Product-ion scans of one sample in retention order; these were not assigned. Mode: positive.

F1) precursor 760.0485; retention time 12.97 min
{184.074, 100}
{86.097, 18}
{125.000, 11}

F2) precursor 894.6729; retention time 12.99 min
{184.074, 100}
{86.097, 18}
{836.617, 18}
{125.000, 10}
{837.624, 6}
{185.077, 4}

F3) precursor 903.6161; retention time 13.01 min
{184.074, 100}
{86.097, 21}
{125.000, 12}
{885.602, 11}
{786.603, 6}
{886.607, 5}
{185.077, 4}
{104.108, 4}

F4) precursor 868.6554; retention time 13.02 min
{184.074, 100}
{86.097, 16}
{810.602, 14}
{125.000, 8}
{811.604, 6}

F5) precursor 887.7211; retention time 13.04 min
{184.074, 100}
{86.097, 20}
{125.000, 11}
{786.603, 10}
{185.077, 5}

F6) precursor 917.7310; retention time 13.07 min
{184.074, 100}
{86.097, 20}
{786.603, 18}
{125.000, 8}
{91.932, 7}
{787.610, 6}

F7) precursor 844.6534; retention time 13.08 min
{184.074, 100}
{786.602, 17}
{86.097, 15}
{125.000, 8}
{787.605, 6}

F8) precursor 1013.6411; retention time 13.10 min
{341.306, 100}
{342.308, 32}
{184.074, 12}
{95.086, 6}

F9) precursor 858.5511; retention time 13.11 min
{184.074, 100}
{86.097, 24}
{125.000, 12}
{146.982, 8}

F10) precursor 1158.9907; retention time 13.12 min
{496.545, 100}
{494.567, 49}
{495.570, 48}
{497.549, 24}
{268.300, 12}
{296.331, 7}
{240.269, 7}
{478.535, 5}

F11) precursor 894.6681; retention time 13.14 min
{184.074, 100}
{86.097, 17}
{836.617, 16}
{125.000, 10}
{837.622, 6}

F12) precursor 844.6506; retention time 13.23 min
{184.074, 100}
{786.602, 16}
{86.097, 15}
{125.000, 8}
{787.606, 5}

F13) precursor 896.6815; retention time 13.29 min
{184.074, 100}
{86.097, 18}
{838.634, 17}
{125.000, 10}
{839.637, 7}

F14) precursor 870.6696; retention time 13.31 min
{184.074, 100}
{86.097, 17}
{812.618, 16}
{125.000, 9}
{813.622, 6}

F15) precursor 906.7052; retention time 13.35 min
{184.074, 100}
{86.097, 18}
{848.652, 14}
{125.000, 9}
{849.659, 6}

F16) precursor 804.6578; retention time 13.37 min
{184.074, 100}
{86.097, 17}
{746.607, 14}
{125.000, 8}
{185.077, 4}

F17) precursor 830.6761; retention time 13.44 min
{184.074, 100}
{86.097, 19}
{772.624, 12}
{125.000, 9}
{185.077, 5}

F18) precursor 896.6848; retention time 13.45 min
{184.074, 100}
{86.097, 18}
{838.633, 16}
{125.000, 10}
{839.636, 8}
{185.077, 4}

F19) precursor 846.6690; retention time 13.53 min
{184.074, 100}
{86.097, 15}
{788.618, 11}
{125.000, 8}

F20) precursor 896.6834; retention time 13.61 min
{184.074, 100}
{86.097, 20}
{838.631, 15}
{125.000, 11}
{839.639, 8}
{185.078, 4}

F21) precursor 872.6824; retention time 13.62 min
{184.074, 100}
{86.097, 15}
{814.633, 14}
{125.000, 8}
{815.635, 5}
{185.077, 4}

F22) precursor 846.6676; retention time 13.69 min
{184.074, 100}
{86.097, 15}
{788.617, 14}
{125.000, 8}
{789.621, 5}
{185.077, 5}

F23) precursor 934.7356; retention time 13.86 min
{184.074, 100}
{86.097, 20}
{876.685, 14}
{125.000, 13}
{877.688, 6}
{917.588, 6}

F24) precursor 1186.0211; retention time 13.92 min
{617.513, 100}
{591.497, 41}
{618.516, 23}
{592.500, 8}

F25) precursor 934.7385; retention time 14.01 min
{184.074, 100}
{86.097, 18}
{876.685, 16}
{125.000, 10}
{877.690, 7}
{917.586, 6}

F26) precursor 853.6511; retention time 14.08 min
{184.074, 100}
{86.097, 17}
{125.000, 11}
{185.077, 5}

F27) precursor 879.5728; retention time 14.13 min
{184.074, 100}
{86.097, 21}
{125.000, 11}
{185.077, 8}
{810.656, 4}

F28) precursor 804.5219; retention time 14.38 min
{184.074, 100}
{185.078, 21}
{86.097, 19}
{125.000, 12}
{186.078, 11}
{385.347, 8}
{367.337, 6}

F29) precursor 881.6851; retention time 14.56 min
{184.074, 100}
{86.097, 17}
{125.000, 10}
{185.077, 6}

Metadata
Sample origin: Homo sapiens
Acquired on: Q-Exactive
Preparation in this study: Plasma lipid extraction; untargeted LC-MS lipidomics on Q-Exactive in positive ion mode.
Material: plasma
Method: positive mode LC-MS, Q-Exactive
Clinical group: normal control
Project: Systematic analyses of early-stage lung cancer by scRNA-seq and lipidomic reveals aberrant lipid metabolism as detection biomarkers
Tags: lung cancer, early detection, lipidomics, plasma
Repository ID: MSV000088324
